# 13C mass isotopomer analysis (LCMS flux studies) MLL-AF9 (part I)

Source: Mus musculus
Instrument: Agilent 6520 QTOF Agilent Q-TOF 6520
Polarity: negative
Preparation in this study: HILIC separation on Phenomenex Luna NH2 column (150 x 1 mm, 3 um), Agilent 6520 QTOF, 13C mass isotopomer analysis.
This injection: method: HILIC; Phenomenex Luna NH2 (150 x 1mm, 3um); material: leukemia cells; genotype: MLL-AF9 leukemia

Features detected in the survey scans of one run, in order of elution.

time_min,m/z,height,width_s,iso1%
34.25,657.556,2.3e3,17,-
34.28,705.552,1.4e3,46,-
34.37,824.507,2.1e3,51,-
34.37,129.090,1.3e3,17,-
34.38,629.548,1.7e3,18,-
34.38,261.056,1.3e3,53,-
34.42,330.078,1.3e3,12,-
34.55,830.607,1.9e3,31,-
34.57,329.092,1.7e3,20,-
34.57,688.598,1.2e3,8,-
34.62,289.059,1.8e3,13,-
34.63,836.632,2.0e3,8,-
34.67,620.440,1.2e3,63,40
34.77,331.098,1.4e3,7,-
34.77,870.672,1.3e3,8,-
34.80,581.069,1.6e3,6,-
